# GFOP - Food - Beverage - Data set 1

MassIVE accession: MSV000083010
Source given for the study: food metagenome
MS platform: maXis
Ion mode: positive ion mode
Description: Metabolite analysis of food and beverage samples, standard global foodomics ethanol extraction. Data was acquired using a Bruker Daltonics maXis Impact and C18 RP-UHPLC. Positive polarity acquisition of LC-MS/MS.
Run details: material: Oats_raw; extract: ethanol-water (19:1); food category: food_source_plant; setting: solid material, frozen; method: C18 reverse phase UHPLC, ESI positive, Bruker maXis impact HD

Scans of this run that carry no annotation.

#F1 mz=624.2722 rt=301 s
++++, > 60 %: 622.0289. ++, 5–25 %: 540.0064.

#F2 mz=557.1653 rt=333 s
++++, > 60 %: 184.0738	177.0549. ++, 5–25 %: 104.1071	145.0275	178.0582	169.0498	538.3500	375.2523	127.0406	152.0671.

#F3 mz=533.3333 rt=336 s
++++, > 60 %: 184.0730. ++, 5–25 %: 104.1070	518.3209	124.9990.

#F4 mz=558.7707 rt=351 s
++++, > 60 %: 134.0605. +++, 25–60 %: 152.0695	499.2426. ++, 5–25 %: 501.2609	555.3154	556.3188	135.0616	104.1071	497.1462	500.2453	146.9811. +, ≤ 5 %: 479.1399.

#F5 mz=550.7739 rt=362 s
++++, > 60 %: 134.0596. +++, 25–60 %: 152.0703. ++, 5–25 %: 135.0621	106.0659	153.0763	497.1566	145.0531. +, ≤ 5 %: 127.0394	457.2346	189.1633.

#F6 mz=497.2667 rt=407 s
++++, > 60 %: 457.2322. +++, 25–60 %: 473.1956	337.2752. ++, 5–25 %: 458.2360	474.1989	195.0018	439.2205	338.2784	377.2642	120.9663	337.1994. +, ≤ 5 %: 184.0732	475.1994.

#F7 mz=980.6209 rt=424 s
++++, > 60 %: 496.3403. +++, 25–60 %: 497.3428. ++, 5–25 %: 184.0731	104.1067. +, ≤ 5 %: 498.3468.

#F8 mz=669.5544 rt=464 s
++++, > 60 %: 346.2719	184.0729. +++, 25–60 %: 347.2768. ++, 5–25 %: 622.0349. +, ≤ 5 %: 185.0717.

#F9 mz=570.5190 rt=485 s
++++, > 60 %: 570.5214	200.1646. ++, 5–25 %: 201.1667	354.3381. +, ≤ 5 %: 133.0842	371.2241.

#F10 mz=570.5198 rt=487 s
++++, > 60 %: 570.5204. +++, 25–60 %: 200.1642. ++, 5–25 %: 201.1676	354.3365	133.0854. +, ≤ 5 %: 177.1105	371.2281.

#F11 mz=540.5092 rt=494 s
++++, > 60 %: 540.5105	170.1539. ++, 5–25 %: 497.2795	171.1570	354.3365	498.2824. +, ≤ 5 %: 411.3953	441.2166	113.0951.

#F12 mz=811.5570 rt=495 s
++++, > 60 %: 335.2588	613.4850. +++, 25–60 %: 184.0726	614.4838. ++, 5–25 %: 261.2209	336.2628	353.2715	337.2720	146.9830	333.2413	595.4802	631.4924	615.4931	147.1149	243.2060	149.1322	625.5145	95.0864	808.5823	279.2326	809.5780	107.0873	539.4504	121.0995	231.2097	93.0716	123.1161	632.4891	354.2732	259.2068	749.5112. +, ≤ 5 %: 808.5078	338.2768	151.1461	119.0864	613.4135.

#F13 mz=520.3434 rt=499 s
++++, > 60 %: 184.0733. +++, 25–60 %: 104.1069. ++, 5–25 %: 520.3432	502.3309	165.0896	125.0018	163.0355.

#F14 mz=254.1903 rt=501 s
++++, > 60 %: 162.1274. +++, 25–60 %: 254.1900	177.1519. ++, 5–25 %: 105.0684	225.1526	210.1286	133.0978	148.1094	176.1402	117.0680. +, ≤ 5 %: 209.1217	226.1561	198.1267.

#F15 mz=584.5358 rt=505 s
++++, > 60 %: 584.5361. +++, 25–60 %: 200.1635. ++, 5–25 %: 368.3523	201.1667. +, ≤ 5 %: 182.1550	200.1293	582.5258	184.1354.

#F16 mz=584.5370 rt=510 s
++++, > 60 %: 584.5355. +++, 25–60 %: 186.1487. ++, 5–25 %: 382.3663. +, ≤ 5 %: 200.1643	187.1523	168.1383	582.5558.

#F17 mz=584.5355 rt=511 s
++++, > 60 %: 584.5371. +++, 25–60 %: 186.1485. ++, 5–25 %: 382.3671. +, ≤ 5 %: 187.1516	168.1384	200.1628.

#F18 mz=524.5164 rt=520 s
++++, > 60 %: 524.5155	170.1536. +++, 25–60 %: 184.0723. ++, 5–25 %: 104.1059	338.3376	171.1582	185.0702	241.2268.

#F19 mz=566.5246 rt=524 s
++++, > 60 %: 566.5278	168.1379. ++, 5–25 %: 184.1704	169.1402	564.4913	170.1527.

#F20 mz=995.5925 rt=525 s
++++, > 60 %: 995.5925. +, ≤ 5 %: 371.2780	353.2689	699.3625	715.3514	261.2222	354.2654	717.3608	993.5663.

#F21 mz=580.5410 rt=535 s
++++, > 60 %: 580.5421	182.1537. ++, 5–25 %: 578.5305	183.1585	180.1375	382.3684	397.3642. +, ≤ 5 %: 456.4507	184.0715.

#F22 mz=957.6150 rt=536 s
++++, > 60 %: 337.2733	615.4988	335.2579. +++, 25–60 %: 616.5016. ++, 5–25 %: 261.2207	597.4878	338.2765	336.2603	598.4916	339.2867	617.5071	263.2357. +, ≤ 5 %: 243.2085	353.2685	262.2235.

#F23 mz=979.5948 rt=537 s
++++, > 60 %: 979.5978. +, ≤ 5 %: 683.3605	337.2742	617.5074	335.2586	338.2745	615.4999	699.3580	684.3669	616.5010	353.2719	336.2600	817.5445	261.2220	355.2824	339.2897.

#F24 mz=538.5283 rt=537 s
++++, > 60 %: 538.5322	184.1692. ++, 5–25 %: 355.0689	299.0622	285.0085	338.3422	185.1734	223.0631	225.0426	397.3718	356.0753	536.5159	521.5086. +, ≤ 5 %: 520.5190	357.0678	154.1232	286.0050	373.0855.

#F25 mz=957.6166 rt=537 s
++++, > 60 %: 337.2739	335.2585	615.4985. +++, 25–60 %: 616.5016	261.2208. ++, 5–25 %: 597.4879	338.2770	336.2616	598.4913	263.2367	617.5051	353.2682	243.2096	339.2877	262.2247.

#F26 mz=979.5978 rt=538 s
++++, > 60 %: 979.5982. +, ≤ 5 %: 337.2739	683.3628	699.3563	335.2553	616.5043	617.5117	336.2588	338.2779	261.2219	339.2856	700.3576	615.5022	635.5264	353.2681	684.3660	355.2759.

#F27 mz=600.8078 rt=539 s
++++, > 60 %: 598.5554	163.0390. +++, 25–60 %: 200.1648	597.4296. ++, 5–25 %: 349.0465	321.0520	164.0433	201.1669	382.3689	598.4443	305.0573	181.0510	323.0482	185.1022	145.0261	95.0867	135.0428	263.2363.

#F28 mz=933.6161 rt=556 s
++++, > 60 %: 313.2740	335.2581. +++, 25–60 %: 261.2215	573.4892	591.4974. ++, 5–25 %: 314.2774	336.2615	592.5027	574.4914	243.2101	262.2248	353.2681.

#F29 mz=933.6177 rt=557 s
++++, > 60 %: 313.2739	335.2580. +++, 25–60 %: 261.2207	573.4883	591.4971. ++, 5–25 %: 314.2770	336.2629	574.4924	592.5040	243.2101	262.2253. +, ≤ 5 %: 353.2706	337.2693	239.2382.

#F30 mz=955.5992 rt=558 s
++++, > 60 %: 955.5993. ++, 5–25 %: 613.4861	277.2140	339.2894	337.2745	335.2580	351.2508. +, ≤ 5 %: 313.2733	261.2202	614.4939	617.5119	163.0406	699.3582	953.4551	659.3612	278.2192	352.2618	314.2710	353.2681	575.5024	184.0752	700.3576	599.5005	336.2655	265.2542	338.2793	592.4943	263.2385	574.4927	243.2166	660.3608	793.5372	262.2255	615.5004	259.2049.

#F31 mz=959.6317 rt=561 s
++++, > 60 %: 339.2893	335.2584. +++, 25–60 %: 617.5134	261.2211	599.5045	956.5995. ++, 5–25 %: 340.2926	955.5971	618.5182	336.2617	600.5085	957.6041	262.2255	337.2714	353.2664	243.2106. +, ≤ 5 %: 265.2512.

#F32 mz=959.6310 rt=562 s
++++, > 60 %: 956.6011	955.5964	339.2896	335.2577. +++, 25–60 %: 957.6032	261.2199. ++, 5–25 %: 617.5142	599.5044	336.2636	340.2922	618.5190	600.5069	699.3571. +, ≤ 5 %: 243.2099	265.2514	353.2683	337.2713.

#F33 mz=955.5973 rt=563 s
++++, > 60 %: 955.5975. ++, 5–25 %: 339.2893	335.2577	261.2191	617.5151. +, ≤ 5 %: 699.3569	599.4998	336.2585	262.2265	337.2754	243.2125	618.5157	340.2903	313.2785	600.5073	314.2766	265.2516	953.5828	575.5023	700.3629	953.4648	279.2279	149.1301	353.2668	263.2424	659.3621	187.1498	574.4929	163.1481	317.2475	184.0704	793.5427.

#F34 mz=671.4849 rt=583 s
++++, > 60 %: 671.4863. +++, 25–60 %: 338.3423. ++, 5–25 %: 321.3149	303.3034	339.3452. +, ≤ 5 %: 319.2242	375.2511	149.1328	135.1158	97.1012	669.4302	669.4711.

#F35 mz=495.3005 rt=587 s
++++, > 60 %: 495.2999. +, ≤ 5 %: 184.0714	363.1960.

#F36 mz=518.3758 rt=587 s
++++, > 60 %: 361.1925. +++, 25–60 %: 417.2554	362.1967	305.1323. ++, 5–25 %: 473.3146	418.2582	474.3211	306.1348	249.0662	184.0744.

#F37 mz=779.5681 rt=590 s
++++, > 60 %: 184.0732. ++, 5–25 %: 337.2734. +, ≤ 5 %: 338.2788	185.0762	617.5146.

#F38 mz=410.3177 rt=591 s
++++, > 60 %: 151.0751. +++, 25–60 %: 191.1058. ++, 5–25 %: 150.0688	189.0902	152.0785	203.1072	81.0706	192.1155	410.3177	205.1195	163.0747	109.0992	147.1164	135.0824	218.1298. +, ≤ 5 %: 135.1163	206.1339	149.1280	137.1336	123.0788	177.0933.

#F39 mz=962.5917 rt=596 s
++++, > 60 %: 962.5906. ++, 5–25 %: 681.3481	683.3604. +, ≤ 5 %: 261.2232	353.2686	177.0552	682.3513	335.2559	243.2111	684.3622	337.2722	262.2263.

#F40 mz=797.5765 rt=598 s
++++, > 60 %: 184.0735. +++, 25–60 %: 339.2901	335.2582. ++, 5–25 %: 261.2223	599.5054	340.2936	782.5736	336.2625	353.2698	243.2097. +, ≤ 5 %: 617.5117	185.0798	794.5474	262.2238.
